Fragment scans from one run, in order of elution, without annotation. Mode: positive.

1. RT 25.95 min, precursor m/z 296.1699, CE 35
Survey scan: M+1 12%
strong (>30%): 278.1522 210.0360 286.9326 278.9963
medium (5-30%): 251.1210 254.9420 250.1116 252.2103 192.8707 268.3188 261.1227 266.0649 259.9487 233.1013 143.1340 208.1149 179.0625
weak (<5%): 242.1428 280.0878 280.8161 234.2965 126.8260

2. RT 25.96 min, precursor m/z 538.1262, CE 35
strong (>30%): 334.0002 409.0576
medium (5-30%): 306.0998 520.1945 231.0186 317.0732

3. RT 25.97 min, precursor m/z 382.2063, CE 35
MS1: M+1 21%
strong (>30%): 364.2881 166.9156 132.0611
medium (5-30%): 220.0194 253.1645 293.0385 137.1015 149.0032 363.4448 202.2285 328.7287 292.2264 373.1077 367.6849 365.2796 213.2517 293.8202 184.9449 218.0247 309.9783 274.9523 273.2168

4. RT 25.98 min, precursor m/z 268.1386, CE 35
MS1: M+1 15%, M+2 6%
strong (>30%): 250.8752 232.9544 249.9450
medium (5-30%): 88.9404 135.9937 222.1562 232.2688 151.0318 162.9088 196.9800 223.0468
weak (<5%): 226.9628 239.9742 215.0542 170.0411 111.0768 259.1136 161.9493 214.0986 94.8655

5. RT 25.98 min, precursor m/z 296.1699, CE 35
strong (>30%): 286.7828 278.1138 210.0453
medium (5-30%): 278.9979 251.2358 251.9894 254.9030 237.1266 259.9160 206.0316 221.2335 167.2162 268.2020 282.2452 174.1341 198.0565 214.0287
weak (<5%): 180.1700 98.9404 220.0985 276.3143 239.8479

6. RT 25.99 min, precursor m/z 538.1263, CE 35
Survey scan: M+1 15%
strong (>30%): 334.0327 408.9976
medium (5-30%): 520.0732 306.1351 231.0279
weak (<5%): 317.0108 521.2328

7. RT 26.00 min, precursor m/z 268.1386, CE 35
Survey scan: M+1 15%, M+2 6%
strong (>30%): 253.0054 252.2273
medium (5-30%): 154.9566 172.0643 226.1384 224.0867 229.0211 234.9732 206.1467 126.8973
weak (<5%): 255.0416 189.1241 135.1142 232.9113 210.0622 264.2734 225.0749 208.1426

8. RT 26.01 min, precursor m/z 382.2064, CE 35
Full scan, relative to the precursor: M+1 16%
strong (>30%): 364.1537 166.8551 219.9912 373.0955 293.0962
medium (5-30%): 346.3552 347.0700 149.1051 131.9939 322.1349 253.1881 157.0039 340.1082 174.9476 310.7518 333.9582 202.1996 294.2271 322.9135 354.0945 311.3688 277.1599

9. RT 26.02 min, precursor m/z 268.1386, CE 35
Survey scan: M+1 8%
strong (>30%): 250.8644 232.8057 250.0841
medium (5-30%): 88.9731 151.1272 136.0707 232.0995 249.3050 150.1618 197.0218 222.1767
weak (<5%): 226.9072 170.0692 214.9803 223.1763 252.7571 239.9257 162.1507 239.0421 240.8729

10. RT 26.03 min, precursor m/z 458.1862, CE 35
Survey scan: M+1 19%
strong (>30%): 338.7413 320.9237
medium (5-30%): 440.1889 320.1414 302.9851 162.8557 326.2244 441.0799
weak (<5%): 328.1718 144.9641 162.1774 278.2044 369.3015 422.9226

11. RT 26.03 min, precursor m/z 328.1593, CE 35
strong (>30%): 148.9497 310.2728 311.0803
medium (5-30%): 283.0760 309.1328 130.9181 121.0157 293.1407 284.1077 271.3389
weak (<5%): 102.8835 132.9969 275.0055 234.1626 252.2038 287.2841 213.0843 226.1097 261.2076 143.1451

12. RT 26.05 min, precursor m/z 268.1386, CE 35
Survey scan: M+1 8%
strong (>30%): 250.9653 250.2173 89.0203
medium (5-30%): 135.8323 196.9663 150.0176 223.0662 151.0536 169.8861
weak (<5%): 162.9345 208.0283 227.1857 222.1345 212.0150 180.1610 152.1975 224.2855

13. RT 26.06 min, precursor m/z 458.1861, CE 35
strong (>30%): 338.8136 320.9516
medium (5-30%): 326.0699 440.5197 162.9245 422.8278 320.2000 145.0470
weak (<5%): 439.8041 337.3850 350.3279 441.2993 231.0942 405.3413 245.1397 302.9115 378.8515 448.9238 158.9465 301.1614

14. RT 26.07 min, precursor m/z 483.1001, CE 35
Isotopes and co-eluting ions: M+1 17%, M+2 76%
strong (>30%): 354.0747
medium (5-30%): 465.1977
weak (<5%): 337.0824

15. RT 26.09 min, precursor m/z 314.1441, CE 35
strong (>30%): 296.7113
medium (5-30%): 278.8824 152.0818 135.0423 286.2619
weak (<5%): 269.2453

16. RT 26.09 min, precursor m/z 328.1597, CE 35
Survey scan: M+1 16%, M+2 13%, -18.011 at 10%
strong (>30%): 148.9208 310.1626 310.9262
medium (5-30%): 292.3445 319.0468 166.0816 283.1873 198.8264 282.1643 284.2370 299.3596 120.9361
weak (<5%): 130.9187 251.0190 287.1137 213.0193 252.1207 182.1464 300.3477 271.0827 253.9883 177.0043

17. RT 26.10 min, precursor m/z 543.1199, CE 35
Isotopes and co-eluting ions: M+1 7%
strong (>30%): 337.9510 413.0469 339.0789 414.0617
medium (5-30%): 524.1834 310.0579 525.1962 233.0775
weak (<5%): 321.0587 311.1006 467.0479 322.0692

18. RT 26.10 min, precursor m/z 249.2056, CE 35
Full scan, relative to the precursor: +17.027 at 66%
strong (>30%): 172.9106 230.9925 114.9069
medium (5-30%): 204.0019 203.1539 116.8875 174.9166 239.7982
weak (<5%): 193.2016 186.1699 123.0528 100.9809 161.8439 191.0046 232.2641 144.0116 221.1359 213.0496

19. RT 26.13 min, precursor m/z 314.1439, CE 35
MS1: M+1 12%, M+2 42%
strong (>30%): 152.0475 134.8858 278.7898 134.1123 295.6838 286.1831
medium (5-30%): 225.1393 268.0545 250.9946
weak (<5%): 261.0876 264.0316 271.1412 269.2425 273.1006 283.1443 254.0141 162.9089 198.8906 258.3268 272.3061 154.9412

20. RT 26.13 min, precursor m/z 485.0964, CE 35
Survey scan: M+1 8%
strong (>30%): 356.0807
medium (5-30%): 467.1570
weak (<5%): 339.1984

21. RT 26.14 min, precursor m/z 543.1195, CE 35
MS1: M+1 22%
strong (>30%): 337.9705 413.0237 339.0214 414.1472
medium (5-30%): 310.0748 524.0821 525.1495
weak (<5%): 233.0921 321.0963 311.1025 336.9958

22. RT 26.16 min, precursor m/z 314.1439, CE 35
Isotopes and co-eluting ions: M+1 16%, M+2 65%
strong (>30%): 296.7406
medium (5-30%): 152.0738 134.8849 133.9773 295.8043 279.0002
weak (<5%): 294.9814

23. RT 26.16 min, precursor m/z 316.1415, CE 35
strong (>30%): 263.0542 154.1075 197.1313
medium (5-30%): 227.0605 135.9060 212.2438 256.0274 172.1234 274.2397 274.9305 271.3409 210.8952 260.1119 157.0871 288.3291 153.0717
weak (<5%): 235.2402 177.1371 257.0540 223.8070 237.9679 269.2303

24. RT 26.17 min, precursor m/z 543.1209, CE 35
strong (>30%): 338.0429 413.0565 414.1212 339.0616
medium (5-30%): 525.1773 524.1676 310.0007
weak (<5%): 311.1262 233.0854 321.0811

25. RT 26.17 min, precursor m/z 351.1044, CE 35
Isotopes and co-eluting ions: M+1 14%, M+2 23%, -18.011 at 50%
strong (>30%): 305.1769 333.0771 219.1548 253.1541 315.2090 307.2066 162.9330 209.1752
medium (5-30%): 342.2830 176.1264 189.1967 138.8689 149.0992 286.9953 315.9413 323.0978 310.1392 319.1025 232.0570 187.9454 277.0223 159.8835

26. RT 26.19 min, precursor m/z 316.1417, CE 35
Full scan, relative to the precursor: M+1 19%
strong (>30%): 298.1368 298.8235 263.0342
medium (5-30%): 280.2161 280.9188 197.1089 154.1316 273.1586 135.9055
weak (<5%): 270.0481 270.9518 151.8371 135.0173 272.1978 226.9716 234.0943 275.1869 194.0380 226.1180 231.9679 259.2650 252.1639

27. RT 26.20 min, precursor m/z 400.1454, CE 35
strong (>30%): 135.9606 268.1587
weak (<5%): 381.3102 382.3380

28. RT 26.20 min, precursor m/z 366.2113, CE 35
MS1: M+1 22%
strong (>30%): 204.0225 348.1949
medium (5-30%): 349.2334 319.9639 331.1829 244.1522 308.1547 202.0436 216.9179 186.1577 236.1217 300.9490 168.0400 288.1988 205.1234 128.9214 173.2111 292.3060 263.2604 309.1422 305.7294 201.0175

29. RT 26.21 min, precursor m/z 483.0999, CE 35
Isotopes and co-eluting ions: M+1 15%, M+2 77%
strong (>30%): 354.0316
medium (5-30%): 465.1623
weak (<5%): 337.0167

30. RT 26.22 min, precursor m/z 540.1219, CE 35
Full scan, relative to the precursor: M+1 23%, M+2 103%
strong (>30%): 336.0095 411.0403
medium (5-30%): 522.1074 308.1082 410.4393
weak (<5%): 319.0402 231.0513 233.0887

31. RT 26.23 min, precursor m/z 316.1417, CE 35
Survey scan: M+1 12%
strong (>30%): 298.2355 299.0015 262.8553
medium (5-30%): 280.8054 307.0347 154.0274 197.0921 273.2454 279.8918 136.0068 227.1339
weak (<5%): 276.0290 226.1064 269.9318 134.9933

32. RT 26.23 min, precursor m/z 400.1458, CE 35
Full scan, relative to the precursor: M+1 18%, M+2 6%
strong (>30%): 135.9859 268.1441
weak (<5%): 382.1079

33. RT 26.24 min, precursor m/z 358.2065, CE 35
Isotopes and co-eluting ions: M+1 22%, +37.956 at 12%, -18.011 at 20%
strong (>30%): 151.0106
medium (5-30%): 312.8943
weak (<5%): 298.2231 312.1747 196.0985 132.9136

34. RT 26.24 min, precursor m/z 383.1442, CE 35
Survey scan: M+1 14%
strong (>30%): 365.1053 263.0105
medium (5-30%): 347.1638 221.0943 203.0233 245.0152 348.1818
weak (<5%): 217.1110 227.0830 329.1762 145.0430 299.1112

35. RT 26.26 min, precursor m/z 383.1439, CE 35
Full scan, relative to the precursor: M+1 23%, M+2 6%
strong (>30%): 365.1313 263.1117
medium (5-30%): 347.1392 221.0786 203.1047 245.1019 217.1145 348.1320
weak (<5%): 227.0713 145.0357 329.1819 299.1331 175.1018

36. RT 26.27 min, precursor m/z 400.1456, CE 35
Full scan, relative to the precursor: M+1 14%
strong (>30%): 135.9469 268.1091
weak (<5%): 381.0758 382.0844 391.8451

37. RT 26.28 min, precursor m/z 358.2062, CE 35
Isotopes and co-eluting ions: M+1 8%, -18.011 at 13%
strong (>30%): 151.0078
medium (5-30%): 312.9676 340.3806
weak (<5%): 312.0390 133.0155

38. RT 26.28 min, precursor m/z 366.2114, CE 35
strong (>30%): 204.0734 348.3257
medium (5-30%): 236.0985 260.1393 264.1087 194.1842 300.1701 261.1367 349.3903 292.2417 321.2780 133.0224 248.9940
weak (<5%): 277.2530 310.1061 204.9578 329.0385 307.1834 273.1331 148.0807 245.1373 174.1634

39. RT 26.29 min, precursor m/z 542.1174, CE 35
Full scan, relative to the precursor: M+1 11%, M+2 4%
strong (>30%): 338.0352 413.0786
medium (5-30%): 524.1227 412.0928 337.0195 310.1335 336.0341 233.0113
weak (<5%): 411.0366 321.1333 523.1199

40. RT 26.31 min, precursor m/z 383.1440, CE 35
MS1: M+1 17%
strong (>30%): 365.1456 263.1585
medium (5-30%): 347.1629 221.0955 203.1207 245.0924 348.1513 217.1170 227.0110
weak (<5%): 329.0836 144.9314

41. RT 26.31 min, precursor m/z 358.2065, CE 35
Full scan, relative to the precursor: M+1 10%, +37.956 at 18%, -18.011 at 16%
strong (>30%): 151.0505
medium (5-30%): 312.9631
weak (<5%): 312.2820

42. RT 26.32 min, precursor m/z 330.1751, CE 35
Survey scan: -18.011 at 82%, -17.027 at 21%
strong (>30%): 312.7365
medium (5-30%): 311.6852 288.9918
weak (<5%): 228.0149 168.0539 284.0692

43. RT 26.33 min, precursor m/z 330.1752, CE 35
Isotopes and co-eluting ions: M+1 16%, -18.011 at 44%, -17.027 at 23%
strong (>30%): 312.7337
medium (5-30%): 151.0197 168.1346
weak (<5%): 320.9196 233.1611 249.1278 166.0510

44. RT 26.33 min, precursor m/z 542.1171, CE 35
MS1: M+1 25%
strong (>30%): 338.0127 413.1663
medium (5-30%): 524.1707 412.0854 337.0158 310.0163 336.0642 233.0908 411.1376
weak (<5%): 321.0098 523.1305 467.1970

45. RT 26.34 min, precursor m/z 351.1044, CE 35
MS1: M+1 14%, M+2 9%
strong (>30%): 333.1461 219.0943 253.1989 176.1752 209.0856 307.2429 189.0248
medium (5-30%): 290.9724 188.1735 305.2993 265.0346 326.3793 230.1181 275.0635 322.6987 170.1730 289.1816 278.0640 263.1780 303.0063 264.0520 306.1463

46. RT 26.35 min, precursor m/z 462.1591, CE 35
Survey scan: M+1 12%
strong (>30%): 444.0499
medium (5-30%): 207.0784 192.9306
weak (<5%): 444.9227 282.1255 313.0466 427.0085 426.4082 408.4196 191.0196 416.0204 195.1202 166.1430

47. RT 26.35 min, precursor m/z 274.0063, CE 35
strong (>30%): 256.1512 250.1640
medium (5-30%): 246.1168 255.2509 214.2291 130.0692 144.9413 94.9434 199.1333 171.0842 149.1126 233.0512 245.2883 191.1699 210.1107 184.1364 238.0703 264.7912 175.0005 170.0475 185.0462 224.0081

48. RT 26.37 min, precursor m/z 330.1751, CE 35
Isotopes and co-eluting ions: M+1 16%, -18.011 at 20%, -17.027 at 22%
strong (>30%): 312.9704 312.1968
medium (5-30%): 151.1140
weak (<5%): 168.0474 150.1680 294.8012

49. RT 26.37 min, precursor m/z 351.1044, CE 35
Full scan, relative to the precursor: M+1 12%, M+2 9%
strong (>30%): 218.9678 176.1110 252.9969 305.1038 307.1403
medium (5-30%): 342.6945 332.9718 209.2394 148.1251 170.0632 189.0210 219.9328 187.1563 231.8341 271.1769 315.1320 175.1012 201.2259 248.1120 341.8385 188.0366 293.3015

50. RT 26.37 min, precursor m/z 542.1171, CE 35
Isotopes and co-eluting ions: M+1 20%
strong (>30%): 338.1085 413.0643
medium (5-30%): 337.2706 412.2128 524.1580 310.1161 336.0530 233.0003 411.0599 321.0638
weak (<5%): 467.2341 523.1873

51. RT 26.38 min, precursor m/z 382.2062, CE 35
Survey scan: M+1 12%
strong (>30%): 166.9649 364.2890 292.8951 220.1145 311.1500 328.9787
medium (5-30%): 214.0768 346.9709 132.0659 325.2336 148.8436 327.3441 366.6878 369.8247 364.9365 236.9259 309.9951 263.1740 251.1428 375.9129 184.0456 166.0905

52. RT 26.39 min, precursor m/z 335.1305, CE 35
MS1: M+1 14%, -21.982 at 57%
strong (>30%): 173.0512
weak (<5%): 317.2943 289.0468

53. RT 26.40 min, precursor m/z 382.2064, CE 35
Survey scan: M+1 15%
strong (>30%): 292.8652 149.0971 364.2843 166.8978 346.6854 336.0787 311.1228
medium (5-30%): 267.3318 220.0896 214.1235 251.2172 293.8651 132.1509 235.0469 202.2100 291.8927 274.9480 334.2249 151.1395 179.0135 148.0225 351.0540

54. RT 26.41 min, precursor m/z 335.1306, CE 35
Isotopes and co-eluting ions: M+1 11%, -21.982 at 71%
strong (>30%): 173.0318
medium (5-30%): 172.1761
weak (<5%): 317.1575 289.1165

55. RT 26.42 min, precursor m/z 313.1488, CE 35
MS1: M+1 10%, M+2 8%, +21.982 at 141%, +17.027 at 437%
strong (>30%): 150.9666 295.1289
medium (5-30%): 183.0321 296.0779 271.1863 267.1091
weak (<5%): 284.0900 254.2682 215.0316 197.2391 253.2230 277.9158 271.9093 207.2421 302.7806 270.2162 232.0162

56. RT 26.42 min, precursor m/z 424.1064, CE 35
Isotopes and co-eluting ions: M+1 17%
strong (>30%): 262.0645 172.9347
medium (5-30%): 406.0795
weak (<5%): 388.2270 260.0163

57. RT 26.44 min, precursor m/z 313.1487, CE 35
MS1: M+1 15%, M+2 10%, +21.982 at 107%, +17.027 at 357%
strong (>30%): 151.0497 295.0844 285.1841
medium (5-30%): 296.0773 276.9068 271.3108 267.3194 252.9103 200.8271 304.8101 269.1959 235.0145 240.1458
weak (<5%): 304.0907 137.0100 94.9464 180.8515 262.9851 129.9392 205.1672 256.8096 188.9936

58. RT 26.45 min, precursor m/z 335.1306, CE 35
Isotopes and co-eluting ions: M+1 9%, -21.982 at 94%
strong (>30%): 172.9258
weak (<5%): 317.0667 289.0549

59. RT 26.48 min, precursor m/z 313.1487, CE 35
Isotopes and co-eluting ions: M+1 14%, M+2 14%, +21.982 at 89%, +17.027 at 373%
strong (>30%): 151.0209 295.0261
medium (5-30%): 271.0447 266.8961 272.1096 285.2257 284.2674 223.8628 296.2014 243.1585 269.1826
weak (<5%): 304.2592 228.0381 183.1145 277.1403 175.1949 126.8885 257.0618 107.0785 193.0167 165.0232 268.2509

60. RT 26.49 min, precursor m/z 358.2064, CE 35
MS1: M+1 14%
strong (>30%): 151.0089 151.9984
medium (5-30%): 314.0356 313.3344 340.3370 341.1463
weak (<5%): 347.0670 133.0387 298.3578

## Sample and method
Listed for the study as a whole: Petroselinum crispum, blank sample
Mass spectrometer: LTQ-FT (Thermo Fisher Scientific)
This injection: treatment: greenhouse grown, 34S labeled; tissue: shoot; organism: Petroselinum crispum
Title: LC-MS analysis of parsley
